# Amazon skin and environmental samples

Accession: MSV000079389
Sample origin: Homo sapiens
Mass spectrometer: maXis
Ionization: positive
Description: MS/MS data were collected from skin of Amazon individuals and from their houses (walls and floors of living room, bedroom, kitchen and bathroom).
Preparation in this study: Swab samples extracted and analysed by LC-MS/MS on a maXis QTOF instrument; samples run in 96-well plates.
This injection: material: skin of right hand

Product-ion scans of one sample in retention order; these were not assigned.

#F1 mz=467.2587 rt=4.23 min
moderate [8–33 %]:
125.126, 135.081, 137.064, 139.060, 158.073, 161.122, 165.085, 176.143, 205.045, 223.098, 265.146, 275.140, 323.653, 340.164, 382.200, 429.256
major [> 33 %]:
465.266, 467.258

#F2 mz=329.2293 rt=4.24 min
moderate [8–33 %]:
87.060, 121.102, 126.064, 131.086, 135.120, 173.111, 177.091, 205.126, 207.084, 211.070, 234.185, 257.114, 265.152, 267.146, 287.126, 295.072, 295.158
major [> 33 %]:
329.229

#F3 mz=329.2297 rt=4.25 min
moderate [8–33 %]:
83.078, 145.098, 149.098, 161.132, 172.173, 177.131, 199.136, 249.097, 257.172, 263.087, 269.165, 295.182, 295.229, 299.680, 308.757, 313.142
major [> 33 %]:
295.133, 329.229

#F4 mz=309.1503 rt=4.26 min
major [> 33 %]:
102.085, 121.066, 125.102, 153.091, 157.103, 175.132, 190.102, 207.081, 217.168, 221.144, 222.100, 227.171, 273.193, 293.205, 301.949, 307.152, 307.190, 309.151

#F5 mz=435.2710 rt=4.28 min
moderate [8–33 %]:
100.084, 109.029, 123.047, 144.063, 145.051, 156.097, 169.083, 223.096, 254.152, 264.152, 265.136, 267.164, 412.228, 417.225, 418.273, 433.229, 433.259
major [> 33 %]:
435.270

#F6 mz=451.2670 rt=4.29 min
moderate [8–33 %]:
109.070, 121.046, 183.099, 223.095, 413.185
major [> 33 %]:
95.085, 173.077, 205.095, 233.118, 251.123, 309.163, 319.198, 323.242, 335.183, 357.077, 375.965, 449.255, 451.267

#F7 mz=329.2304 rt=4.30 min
moderate [8–33 %]:
90.063, 95.087, 126.102, 141.091, 167.078, 172.105, 175.115, 221.020, 234.179, 244.111, 277.221, 283.191, 295.209, 298.806, 312.949, 325.200, 327.212
major [> 33 %]:
329.232

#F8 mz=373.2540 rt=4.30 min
moderate [8–33 %]:
151.078, 172.113, 185.049, 199.143, 208.058, 248.122, 255.065, 259.043, 261.111, 279.101, 286.099, 288.866, 313.195, 334.148, 339.193, 339.852, 371.236
major [> 33 %]:
373.255

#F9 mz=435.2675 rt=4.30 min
moderate [8–33 %]:
119.057, 139.116, 150.112, 217.098, 236.172, 246.140, 251.049, 303.194, 316.175, 327.131, 329.188, 332.235, 337.098, 388.150, 389.192, 394.256, 433.262
major [> 33 %]:
435.271

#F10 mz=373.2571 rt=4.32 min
moderate [8–33 %]:
113.095, 123.120, 151.112, 178.082, 186.116, 241.166, 257.107, 257.130, 262.116, 310.156, 329.704, 333.414, 337.266, 338.147, 355.111, 371.219, 371.244
major [> 33 %]:
373.255

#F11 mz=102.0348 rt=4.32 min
major [> 33 %]:
79.019, 79.518, 81.522, 88.028, 90.526, 99.533, 100.528

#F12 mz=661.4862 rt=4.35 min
moderate [8–33 %]:
149.135, 155.108, 177.093, 177.128, 189.054, 206.135, 278.216, 296.229, 313.235, 339.251, 353.227, 613.509, 659.973
major [> 33 %]:
173.117, 195.138, 213.149, 277.215, 295.228

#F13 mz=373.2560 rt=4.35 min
moderate [8–33 %]:
85.041, 110.031, 115.078, 123.084, 143.098, 177.109, 183.126, 202.120, 204.062, 217.159, 224.107, 280.091, 296.922, 311.214, 364.182, 364.728, 371.239
major [> 33 %]:
373.254

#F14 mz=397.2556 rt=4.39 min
minor [≤ 8 %]:
102.099, 111.083, 123.119, 168.117, 169.000, 179.110, 310.144, 381.240
moderate [8–33 %]:
110.072, 123.047, 185.135, 202.105, 293.125, 346.103, 349.239, 353.412, 395.273
major [> 33 %]:
397.256

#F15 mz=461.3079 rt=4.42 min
moderate [8–33 %]:
111.083, 171.118, 174.035, 191.073, 211.135, 257.152, 267.156, 268.116, 289.109, 293.142, 296.150, 305.155, 351.173, 379.112, 380.763, 459.228, 459.287
major [> 33 %]:
461.311

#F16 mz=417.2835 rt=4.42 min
moderate [8–33 %]:
117.070, 121.107, 149.093, 176.113, 194.127, 223.078, 226.054, 227.125, 247.024, 273.099, 293.176, 331.232, 372.395, 382.161, 397.190, 415.167
major [> 33 %]:
415.269, 417.279

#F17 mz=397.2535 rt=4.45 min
moderate [8–33 %]:
93.070, 129.106, 155.142, 176.082, 202.116, 221.105, 245.115, 277.214, 337.207, 347.124, 365.724
major [> 33 %]:
235.180, 244.959, 259.119, 272.101, 377.290, 395.240, 397.258

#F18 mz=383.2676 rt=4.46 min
moderate [8–33 %]:
96.056, 99.043, 140.068, 154.121, 181.049, 192.113, 234.181, 251.197, 261.120, 264.136, 287.162, 337.159, 365.237
major [> 33 %]:
119.050, 119.072, 192.136, 330.014, 363.215

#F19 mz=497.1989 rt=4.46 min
moderate [8–33 %]:
186.110, 190.042, 197.097, 211.068, 212.161, 233.151, 240.108, 267.154, 305.162, 319.102, 324.214, 330.187, 417.272, 456.699, 473.211, 483.363, 495.327
major [> 33 %]:
497.200

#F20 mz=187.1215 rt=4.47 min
minor [≤ 8 %]:
103.059
moderate [8–33 %]:
100.064, 115.008, 134.057, 151.081, 155.112, 163.111, 164.118, 165.125, 167.067, 175.120
major [> 33 %]:
109.107, 115.059, 133.103, 154.991, 176.066, 176.140, 187.119

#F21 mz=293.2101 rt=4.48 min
major [> 33 %]:
107.085, 109.103, 119.085, 121.100, 123.122, 127.075, 143.098, 145.046, 173.134, 174.143, 177.139, 179.142, 219.170, 227.096, 244.049, 273.194, 284.148, 293.214

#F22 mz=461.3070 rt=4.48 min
moderate [8–33 %]:
109.093, 125.102, 174.090, 190.072, 199.103, 207.135, 249.212, 269.233, 274.088, 325.235, 367.254, 389.153, 414.195, 443.289, 459.222, 459.781
major [> 33 %]:
459.294, 461.308

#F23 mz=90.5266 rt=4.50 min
moderate [8–33 %]:
79.228, 81.595
major [> 33 %]:
79.522, 85.520, 88.024, 90.530

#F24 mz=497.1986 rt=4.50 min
moderate [8–33 %]:
125.095, 283.184, 301.103, 314.269, 321.122, 366.058, 381.159, 439.193, 459.708
major [> 33 %]:
127.046, 127.073, 155.146, 171.105, 175.112, 177.119, 223.129, 267.155, 497.202

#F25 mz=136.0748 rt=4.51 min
moderate [8–33 %]:
117.072
major [> 33 %]:
136.077

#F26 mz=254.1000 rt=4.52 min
moderate [8–33 %]:
93.068, 95.096, 108.055, 117.072, 123.077, 131.111, 163.106, 171.097, 191.183, 194.075, 195.073, 207.141, 214.121, 232.021, 235.173, 241.107
major [> 33 %]:
172.098, 254.097

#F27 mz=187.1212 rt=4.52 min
moderate [8–33 %]:
109.103, 127.097, 133.065, 144.991, 145.101, 163.108, 164.118, 169.140
major [> 33 %]:
125.097, 133.101, 187.122

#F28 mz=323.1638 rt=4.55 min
moderate [8–33 %]:
109.068, 109.103, 117.106, 121.101, 155.112, 157.099, 167.006, 173.058, 208.081, 209.117, 211.204, 223.099, 233.072, 238.129, 304.222, 321.657
major [> 33 %]:
161.058, 323.163

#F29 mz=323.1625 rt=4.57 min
moderate [8–33 %]:
108.055, 109.103, 114.091, 127.075, 161.063, 170.055, 176.082, 194.164, 217.171, 245.068, 245.156, 248.109, 302.166, 310.191, 316.168
major [> 33 %]:
155.139, 286.159, 323.160

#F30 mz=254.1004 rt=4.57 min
moderate [8–33 %]:
87.047, 113.067, 137.054, 138.026, 151.115, 160.005, 167.096, 172.139, 173.105, 179.070, 185.035, 211.143, 213.019, 214.129, 230.050, 238.174
major [> 33 %]:
172.098, 254.097

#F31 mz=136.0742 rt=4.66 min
moderate [8–33 %]:
81.073, 109.074
major [> 33 %]:
136.076

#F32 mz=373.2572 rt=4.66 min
moderate [8–33 %]:
125.104, 140.111, 143.083, 178.145, 199.129, 211.132, 215.049, 243.090, 251.074, 255.132, 267.158, 293.220, 303.072, 354.258, 355.255, 357.280, 371.241
major [> 33 %]:
373.257

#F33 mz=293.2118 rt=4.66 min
major [> 33 %]:
121.101, 125.099, 135.118, 149.067, 149.096, 176.090, 202.102, 223.147, 235.016, 238.101, 259.184, 271.144, 275.198, 277.108, 277.227, 277.714, 283.158, 293.208

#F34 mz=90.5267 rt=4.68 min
major [> 33 %]:
78.902, 79.018, 88.022, 90.525

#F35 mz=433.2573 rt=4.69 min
major [> 33 %]:
97.064, 123.117, 162.089, 202.085, 225.060, 231.131, 263.126, 277.133, 286.223, 289.965, 301.137, 317.177, 331.124, 375.227, 378.238, 413.261, 417.260, 433.257

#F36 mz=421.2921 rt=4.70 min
minor [≤ 8 %]:
109.031, 135.120, 210.139, 275.153, 285.205, 307.152, 341.250
moderate [8–33 %]:
178.068, 185.081, 211.071, 222.120, 230.135, 238.070, 261.194, 297.162, 398.757, 419.280
major [> 33 %]:
421.293

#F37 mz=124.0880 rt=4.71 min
moderate [8–33 %]:
84.964, 87.043, 95.050, 100.036, 114.965
major [> 33 %]:
124.088

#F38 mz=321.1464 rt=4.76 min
major [> 33 %]:
102.093, 108.090, 123.051, 124.083, 149.101, 169.058, 172.100, 193.132, 219.070, 225.105, 226.120, 235.168, 251.049, 253.091, 265.142, 281.152, 299.115, 319.207

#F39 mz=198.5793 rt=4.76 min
major [> 33 %]:
83.087, 91.053, 105.035, 106.068, 108.041, 109.103, 116.975, 128.962, 133.062, 157.042, 165.016, 169.051, 176.037, 177.046, 178.063, 183.096, 187.071, 196.070

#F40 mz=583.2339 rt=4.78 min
moderate [8–33 %]:
101.062, 131.075, 175.047, 183.118, 201.131, 251.128, 308.160, 349.198, 353.203, 353.237, 391.234, 403.164, 463.201, 524.651, 573.467, 581.361
major [> 33 %]:
523.218, 583.235

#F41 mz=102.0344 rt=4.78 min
moderate [8–33 %]:
79.017, 84.960, 90.868, 97.025, 100.035
major [> 33 %]:
88.024

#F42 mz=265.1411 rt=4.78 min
moderate [8–33 %]:
133.066, 183.056
major [> 33 %]:
135.076, 152.065, 155.063, 159.117, 169.060, 185.049, 207.130, 212.080, 221.141, 223.100, 236.142, 244.105, 247.168, 249.118, 249.144, 265.141

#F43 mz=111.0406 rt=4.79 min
moderate [8–33 %]:
100.907
major [> 33 %]:
79.024, 87.010, 88.025, 96.010, 99.015

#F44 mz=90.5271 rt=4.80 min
moderate [8–33 %]:
89.007, 90.529
major [> 33 %]:
79.017, 81.523, 88.024

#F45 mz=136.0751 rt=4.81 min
moderate [8–33 %]:
98.976, 108.080, 132.977, 133.037
major [> 33 %]:
136.074

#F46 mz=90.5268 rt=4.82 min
moderate [8–33 %]:
85.523
major [> 33 %]:
79.021, 85.463, 88.003, 88.025, 90.528

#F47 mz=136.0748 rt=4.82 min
moderate [8–33 %]:
93.068, 108.080, 113.017, 119.085, 124.961
major [> 33 %]:
136.075

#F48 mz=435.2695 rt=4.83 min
moderate [8–33 %]:
93.074, 105.067, 107.086, 153.093, 155.144, 201.134, 218.012, 246.090, 310.310, 327.200, 333.204, 356.161, 359.221, 397.313, 406.692, 415.252
major [> 33 %]:
319.189, 435.271

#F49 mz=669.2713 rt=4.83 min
moderate [8–33 %]:
96.055, 169.097, 185.087, 231.104, 252.120, 331.120, 356.202, 369.208, 387.213, 432.218, 506.255, 546.666, 549.229, 550.239, 609.241, 610.255, 649.312
major [> 33 %]:
669.273

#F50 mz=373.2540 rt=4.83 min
moderate [8–33 %]:
113.063, 125.099, 201.091, 207.207, 216.126, 217.168, 231.104, 259.091, 261.226, 297.227, 315.027, 329.191, 332.130, 355.164, 356.172, 371.241
major [> 33 %]:
309.155, 373.258

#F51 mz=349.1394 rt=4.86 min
major [> 33 %]:
89.060, 100.033, 117.072, 125.097, 146.067, 157.104, 173.095, 184.079, 192.122, 193.114, 210.156, 233.917, 252.813, 307.142, 311.109, 327.246, 333.207, 347.181

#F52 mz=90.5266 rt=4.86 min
moderate [8–33 %]:
88.636
major [> 33 %]:
79.021, 88.025, 89.024

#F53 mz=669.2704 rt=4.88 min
moderate [8–33 %]:
95.052, 106.074, 166.123, 169.090, 189.136, 227.144, 337.116, 345.207, 351.177, 353.233, 355.651, 379.229, 411.090, 442.269, 509.701, 609.250, 610.246
major [> 33 %]:
669.269

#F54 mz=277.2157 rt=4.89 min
moderate [8–33 %]:
81.075, 91.054, 95.089, 107.088, 109.099, 121.103, 135.083, 137.059, 153.069, 167.134, 172.094, 185.000, 218.092, 231.170, 255.119, 257.085
major [> 33 %]:
149.023, 277.214

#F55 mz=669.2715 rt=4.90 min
moderate [8–33 %]:
137.068, 172.100, 229.120, 258.953, 268.245, 287.162, 304.129, 319.123, 365.197, 425.749, 429.190, 489.204, 515.602, 549.232, 609.250, 612.687, 667.410
major [> 33 %]:
669.273

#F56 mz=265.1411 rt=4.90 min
moderate [8–33 %]:
85.103, 97.104, 98.993, 102.095, 107.086, 149.137, 155.848, 164.077, 175.112, 176.985, 193.096, 203.180, 231.089, 231.129, 248.134, 249.189, 251.143
major [> 33 %]:
265.144

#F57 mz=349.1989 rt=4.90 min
moderate [8–33 %]:
130.030, 133.058, 151.094, 171.043, 176.079, 187.110, 215.026, 226.114, 245.081, 263.122, 285.235, 289.140, 290.179, 311.134, 318.048, 347.175, 347.321
major [> 33 %]:
349.197

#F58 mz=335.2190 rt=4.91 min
moderate [8–33 %]:
133.087, 169.101, 193.007, 245.100, 260.135, 271.200, 272.196, 274.164, 276.182, 295.128, 295.222, 300.210, 304.142, 317.206, 319.279, 333.169, 333.201
major [> 33 %]:
335.215

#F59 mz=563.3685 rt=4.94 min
moderate [8–33 %]:
97.104, 189.095, 203.135, 219.103, 235.150, 277.009, 280.181, 347.197, 349.165, 349.213, 375.228, 391.211, 395.477, 423.148, 436.190, 505.316, 561.340
major [> 33 %]:
563.373

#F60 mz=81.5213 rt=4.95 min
major [> 33 %]:
79.019, 79.523
